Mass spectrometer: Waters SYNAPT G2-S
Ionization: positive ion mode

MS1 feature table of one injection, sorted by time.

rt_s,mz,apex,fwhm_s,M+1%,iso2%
266,473.105,2.4e3,5,-,-
266,121.065,1.3e3,5,-,-
266,359.071,1.1e3,6,-,-
266,229.087,9.1e2,5,-,-
266,447.086,7.7e2,4,-,-
266,344.153,7.2e2,16,-,-
266,345.055,7.0e2,5,-,-
266,497.065,6.6e2,5,-,-
266,369.029,6.3e2,5,-,-
266,181.986,5.7e2,45,-,-
266,351.014,4.5e2,7,-,-
266,236.168,4.4e2,53,-,-
266,401.081,4.4e2,4,-,-
266,237.149,4.4e2,14,-,-
266,521.088,4.0e2,4,-,-
266,371.068,3.9e2,5,-,-
266,535.074,3.9e2,5,-,-
267,265.144,7.8e2,9,-,-
267,163.040,6.0e2,14,-,-
268,259.097,6.3e2,4,-,-
269,145.031,1.3e3,51,-,-
269,121.019,7.9e2,27,-,-
269,283.060,5.2e2,8,-,-
271,412.142,4.8e3,5,25,-
271,271.076,3.1e3,4,-,-
271,325.212,2.6e3,5,15,-
271,277.047,2.2e3,4,-,-
271,364.140,2.1e3,5,17,-
271,239.059,1.3e3,5,-,-
271,165.091,1.3e3,4,-,-
271,225.070,1.1e3,7,-,-
271,243.081,1.0e3,6,-,-
271,285.101,9.7e2,6,-,-
271,188.107,8.2e2,7,-,-
271,303.047,7.9e2,4,-,-
271,261.074,7.5e2,5,-,-
271,223.094,7.4e2,5,-,-
271,173.083,6.7e2,5,-,-
271,236.110,6.2e2,8,-,-
271,458.201,5.5e2,4,-,-
271,207.120,4.7e2,3,-,-
271,379.170,3.8e2,3,-,-
272,390.121,3.2e3,6,22,-
272,285.103,6.8e2,12,-,-
272,396.111,6.6e2,5,-,-
272,331.209,5.4e2,7,-,-
272,247.133,4.2e2,9,-,-
274,395.077,1.3e3,6,-,-
274,197.063,1.2e3,4,-,-
274,267.157,4.3e2,14,-,-
275,353.066,1.1e3,6,-,-
275,236.988,5.6e2,23,-,-
275,254.934,4.4e2,12,-,-
276,386.120,4.0e2,6,-,-
277,204.950,2.1e3,110,-,-
277,388.179,4.1e2,15,-,-
278,226.144,1.6e3,5,-,-
278,372.238,1.0e3,6,29,-
278,267.952,8.6e2,63,-,-
278,266.137,6.5e2,4,-,-
278,261.112,4.7e2,3,-,-
278,232.990,4.3e2,10,-,-
278,230.154,4.3e2,5,-,-
278,363.138,4.0e2,4,-,-
278,168.955,4.0e2,14,-,-
279,406.186,2.0e3,4,-,-
279,390.152,4.1e2,10,-,-
280,150.092,1.2e3,5,-,-
280,238.065,6.1e2,4,-,-
280,168.102,5.6e2,5,-,-
280,120.024,5.1e2,26,-,-
280,239.957,4.1e2,5,-,-
281,285.076,1.3e3,6,-,-
281,447.092,7.5e2,5,-,-
282,467.094,9.6e2,5,-,-
282,253.177,7.6e2,7,-,-
283,113.964,1.1e3,73,-,-
283,581.666,4.8e2,5,-,-
284,200.128,3.1e3,5,16,-
284,275.091,2.4e3,5,17,-
284,232.181,1.3e3,5,-,-
284,193.159,6.1e2,4,-,-
284,125.096,6.0e2,4,-,-
284,175.149,5.8e2,6,-,-
284,226.102,4.4e2,4,-,-
284,411.162,4.1e2,8,-,-
286,451.123,2.5e3,6,23,-
286,222.961,1.7e3,79,-,-
286,201.149,9.2e2,5,-,-
286,399.162,8.3e2,5,-,-
286,409.183,6.6e2,8,-,-
286,475.080,6.1e2,7,-,-
286,276.171,5.6e2,4,-,-
286,355.133,4.5e2,6,-,-
286,415.130,4.0e2,5,-,-
287,192.047,7.9e2,5,-,-
287,165.129,4.2e2,9,-,-
287,314.138,3.8e2,5,-,-
288,194.966,1.1e3,92,-,-
288,260.073,5.1e2,3,-,-
289,253.154,2.7e3,7,-,-
289,225.070,1.3e3,6,-,-
289,137.097,4.8e2,7,-,-
289,223.095,4.2e2,4,-,-
290,271.076,2.6e3,6,-,-
290,327.123,1.7e3,5,-,-
290,239.059,1.2e3,6,-,-
290,285.102,1.1e3,6,-,-
290,243.081,1.0e3,6,-,-
290,303.047,6.5e2,7,-,-
290,165.091,5.2e2,5,-,-
290,242.098,5.1e2,5,-,-
290,424.189,5.1e2,3,-,-
290,397.125,4.1e2,4,-,-
290,299.923,3.8e2,58,-,-
291,106.992,1.7e3,101,-,-
291,179.990,9.7e2,84,-,-
291,249.147,4.3e2,9,-,-
292,149.060,1.3e3,6,-,-
292,267.156,9.6e2,5,-,-
293,218.939,4.3e2,32,-,-
294,141.959,7.2e2,96,-,-
295,184.970,4.8e2,16,-,-
296,102.013,7.2e3,149,-,-
296,144.035,9.5e2,92,-,-
298,166.959,2.4e3,115,-,-
298,299.092,1.3e3,5,-,-
298,226.053,1.2e3,4,-,-
298,475.123,1.1e3,5,-,-
298,180.986,8.4e2,62,-,-
299,207.985,1.4e3,70,-,-
299,143.040,6.8e2,63,-,-
299,233.119,5.3e2,5,-,-
299,196.962,5.2e2,62,-,-
299,267.063,3.9e2,7,-,-
300,374.254,6.6e3,5,22,-
300,103.009,2.8e3,15,-,-
300,417.155,2.2e3,6,20,-
300,132.004,4.3e2,13,-,-
300,206.917,4.1e2,22,-,-
301,130.008,3.6e3,149,-,-
301,194.954,1.7e3,93,-,-
301,164.107,9.4e2,5,-,-
301,149.014,5.9e2,19,-,-
301,144.992,4.8e2,16,-,-
301,182.118,3.8e2,5,-,-
302,158.003,3.2e3,147,-,-
302,194.118,5.8e2,7,-,-
302,463.183,5.5e2,6,48,-
302,441.202,4.6e2,5,-,-
302,168.954,4.0e2,12,-,-
303,251.162,1.2e3,5,-,-
303,218.977,8.3e2,61,-,-
303,150.092,7.5e2,5,-,-
303,125.986,6.8e2,15,-,-
303,411.163,6.3e2,4,-,-
303,153.055,4.7e2,6,-,-
303,222.110,4.2e2,4,-,-
304,200.128,4.3e3,5,12,-
304,445.205,1.8e3,5,-,-
304,440.249,1.7e3,4,-,-
304,226.102,6.0e2,5,-,-
304,125.096,5.7e2,5,-,-
304,264.983,5.5e2,59,-,-
304,379.167,4.1e2,5,-,-
305,190.945,1.1e3,51,-,-
305,295.102,5.4e2,5,-,-
305,252.123,4.8e2,4,-,-
305,473.232,4.5e2,5,-,-
305,270.091,4.0e2,5,-,-
305,230.118,3.9e2,4,-,-
307,344.153,8.0e2,11,-,-
307,237.149,7.4e2,6,-,-
307,209.117,6.5e2,8,-,-
308,219.138,6.4e2,8,-,-
310,429.206,3.2e3,5,20,-
310,268.113,2.7e3,8,-,-
310,255.081,1.9e3,8,-,-
310,247.092,1.0e3,7,-,-
310,443.195,9.0e2,5,-,-
311,273.091,3.7e3,8,-,-
311,287.118,2.8e3,8,-,-
311,241.075,2.3e3,8,-,-
311,245.097,2.3e3,8,-,-
311,527.169,1.1e3,5,-,-
311,301.107,6.3e2,7,-,-
312,305.064,1.4e3,8,-,-
312,209.136,1.2e3,6,-,-
312,361.066,7.5e2,6,-,-
313,240.159,2.7e3,4,-,-
313,225.110,2.6e3,8,-,-
313,227.086,1.4e3,9,-,-
313,333.071,1.1e3,5,-,-
314,271.097,6.8e3,5,-,-
314,447.128,4.1e3,5,-,-
317,285.076,5.7e3,4,-,-
317,116.977,4.3e3,124,-,-
322,344.153,3.1e3,8,-,-
322,227.086,2.1e3,5,-,-
323,225.110,5.0e3,5,-,-
323,287.119,4.2e3,5,-,-
323,273.091,3.8e3,5,-,-
323,268.113,3.5e3,5,-,-
323,255.081,2.6e3,5,-,-
323,245.096,2.4e3,5,-,-
323,209.136,2.3e3,5,-,-
323,828.664,2.3e3,9,-,-
326,301.070,1.5e3,10,-,-
329,131.003,1.0e3,13,-,-
331,113.964,9.7e2,11,-,-
333,355.048,2.7e3,8,-,-
333,727.364,2.0e3,4,-,-
333,729.340,1.8e3,5,-,-
334,104.009,2.1e3,16,-,-
335,275.091,9.5e2,7,-,-
338,177.164,6.7e3,5,-,-
338,411.199,3.2e3,8,-,-
338,121.101,1.1e3,9,-,-
343,304.121,3.9e3,4,-,-
344,266.136,4.8e3,4,-,-
346,221.154,1.5e3,6,-,-
346,236.168,1.2e3,25,-,-
351,981.542,7.1e3,9,-,-
352,1035.572,6.8e3,8,142,-
352,1107.368,6.5e3,7,-,-
352,1172.512,6.3e3,12,-,-
352,934.913,5.7e3,9,-,-
353,1103.722,7.6e3,9,-,-
353,1165.395,7.2e3,4,-,-
353,983.750,6.9e3,7,-,-
353,1041.627,6.9e3,9,-,-
353,1097.070,6.3e3,9,-,-
353,983.281,6.2e3,8,-,-
353,1096.402,6.1e3,4,-,-
353,1107.192,6.1e3,11,-,-
353,1045.794,5.5e3,6,-,-
353,1107.607,5.5e3,9,-,-
354,892.203,6.9e3,10,-,-
354,983.123,6.8e3,6,-,-
354,890.870,6.8e3,7,181,-
354,1047.574,6.1e3,12,-,-
354,1107.254,6.1e3,9,105,-
354,1103.368,6.1e3,8,-,-
354,1045.741,5.7e3,12,-,-
354,851.470,5.5e3,5,-,-
355,1037.963,7.7e3,8,108,-
355,851.378,7.5e3,5,-,-
355,891.345,6.9e3,9,-,-
355,1109.077,6.0e3,7,-,-
355,1047.740,5.1e3,11,-,-
357,1099.606,7.7e3,10,-,-
357,1103.546,7.1e3,9,-,-
357,1167.957,6.9e3,11,-,-
357,1046.793,6.8e3,11,-,-
357,1109.133,6.6e3,9,-,-
357,1103.487,5.8e3,11,-,-
357,1110.903,5.4e3,7,-,-
357,1108.957,5.2e3,7,-,-
358,1100.087,7.2e3,6,-,-
358,986.333,6.8e3,9,-,-
358,1171.327,6.4e3,6,-,-
360,986.277,6.9e3,12,-,-
375,1097.540,6.5e3,5,-,-
376,1166.262,6.7e3,5,-,-
378,985.752,5.0e3,4,-,-
379,986.013,2.3e3,15,-,-
380,1039.232,6.0e3,7,-,-
380,985.593,3.8e3,10,-,-
380,1097.485,1.6e3,14,-,-
381,1097.834,5.9e3,5,-,-
381,1097.612,3.8e3,10,-,-
381,1039.893,3.8e3,7,-,-
381,995.547,2.6e3,6,-,-
381,982.063,1.7e3,7,-,-
382,1166.385,7.1e3,6,-,-
382,933.114,7.0e3,4,-,-
382,1100.249,1.5e3,7,-,-
383,1036.956,6.8e3,7,-,-
383,1100.537,5.7e3,3,-,-
383,982.481,1.6e3,6,-,-
384,1169.691,7.0e3,11,214,-
384,237.148,3.5e3,6,-,-
384,1097.900,3.2e3,10,-,-
384,1039.294,1.8e3,11,-,-
384,935.558,1.6e3,8,-,-
384,984.541,1.6e3,9,-,-
385,1100.369,2.3e3,8,-,-
385,982.222,2.2e3,13,-,-
385,1039.734,1.7e3,11,-,-
385,130.008,1.2e3,79,-,-
386,1166.267,2.1e3,11,-,-
386,1100.593,1.8e3,10,-,-
386,102.013,1.6e3,69,-,-
386,1100.309,1.0e3,17,-,-
387,1100.777,2.5e3,15,79,-
387,1100.609,1.9e3,13,-,-
387,1169.197,1.7e3,21,-,-
387,984.748,1.7e3,9,-,-
387,1037.014,1.7e3,11,-,-
387,1112.202,1.4e3,12,-,-
389,1170.520,7.4e3,5,-,-
389,353.230,7.4e3,4,-,-
389,1040.177,6.7e3,6,-,-
389,1166.326,5.9e3,6,-,-
389,1166.133,5.8e3,5,-,-
389,1170.263,5.8e3,5,-,-
389,1112.781,5.0e3,5,-,-
389,1100.887,1.5e3,7,-,-
389,1098.126,1.0e3,10,-,-
390,985.430,7.2e3,5,-,-
390,1101.597,2.5e3,12,-,-
390,982.266,2.1e3,7,-,-
390,1166.014,1.5e3,10,-,-
390,158.003,1.4e3,76,-,-
390,1169.008,1.2e3,16,-,-
391,1181.767,2.5e3,8,-,-
391,1112.136,2.3e3,10,-,-
391,1112.495,1.5e3,12,-,-
391,985.395,1.4e3,9,-,-
392,1181.891,2.1e3,14,-,-
392,984.640,1.6e3,11,-,-
392,1036.741,1.5e3,16,-,-
393,1170.014,1.4e3,13,94,-
393,985.533,1.0e3,8,-,-
394,1040.576,2.1e3,14,-,-
394,1166.075,1.8e3,14,-,-
394,1036.621,1.2e3,14,-,-
395,995.393,4.9e3,4,-,-
395,1039.681,2.0e3,5,-,-
395,1101.127,1.5e3,7,-,-
395,1098.006,1.1e3,8,-,-
395,936.510,9.4e2,5,-,-
395,985.358,8.0e2,9,-,-
396,1101.727,1.9e3,8,-,-
396,1101.666,1.9e3,15,-,-
396,1169.890,9.8e2,15,114,-
396,1100.432,8.1e2,6,-,-
397,1050.742,7.4e3,6,-,-
397,1050.513,5.9e3,5,-,-
397,332.153,2.7e3,4,-,-
397,985.705,1.4e3,13,-,-
397,1100.538,1.2e3,10,-,-
397,1181.652,1.2e3,6,-,-
397,1117.788,9.6e2,11,-,-
398,974.495,5.0e3,6,44,-
399,1170.586,1.5e3,9,-,-
399,1181.582,1.2e3,10,-,-
399,984.961,1.1e3,8,-,-
399,1101.620,1.0e3,8,-,-
399,985.429,7.1e2,9,-,-
400,1182.097,7.2e3,4,-,-
400,982.328,1.5e3,5,-,-
400,1100.364,8.0e2,7,-,-
400,1192.456,5.6e2,10,-,-
401,1170.519,1.7e3,6,-,-
401,985.537,1.7e3,10,-,-
401,1039.792,8.9e2,10,-,-
401,1170.694,6.9e2,7,-,-
401,936.261,5.9e2,9,-,-
402,1036.896,1.4e3,9,-,-
402,1170.443,1.2e3,9,-,-
402,1181.767,1.1e3,8,-,-
402,985.956,9.2e2,10,-,-
402,113.964,6.0e2,23,-,-
403,219.137,1.8e3,9,-,-
403,1097.709,1.1e3,5,-,-
403,1039.231,1.1e3,14,-,-
403,984.905,7.0e2,11,-,-
403,352.246,4.9e2,21,-,-
405,250.178,1.9e3,5,-,-
405,1040.128,6.2e2,15,-,-
405,1100.376,5.8e2,16,-,-
408,237.149,1.8e3,10,-,-
408,353.230,1.4e3,10,-,-
409,1170.534,4.0e3,9,-,-
409,1170.261,1.5e3,7,-,-
409,225.195,1.3e3,4,-,-
409,277.140,4.4e2,8,-,-
410,336.252,7.9e2,7,-,-
410,439.230,7.0e2,5,-,-
411,1170.448,8.2e2,12,-,-
411,1100.423,6.8e2,7,-,-
412,1100.956,8.1e2,6,-,-
413,1040.460,9.7e2,4,-,-
413,1040.399,6.3e2,14,-,-
413,1181.707,6.2e2,13,-,-
413,1097.775,4.8e2,8,-,-
413,1039.511,4.4e2,14,-,-
414,190.944,4.8e2,31,-,-
415,357.168,6.2e2,13,-,-
417,1166.455,7.2e2,8,-,-
417,1101.723,6.5e2,11,-,-
417,1166.572,5.6e2,9,-,-
417,1170.135,5.0e2,17,-,-
418,104.009,7.8e2,93,-,-
421,309.208,7.4e2,27,-,-
422,131.003,7.9e2,40,-,-
422,1166.138,4.5e2,11,-,-
422,297.145,3.8e2,22,-,-
425,106.992,7.5e2,45,-,-
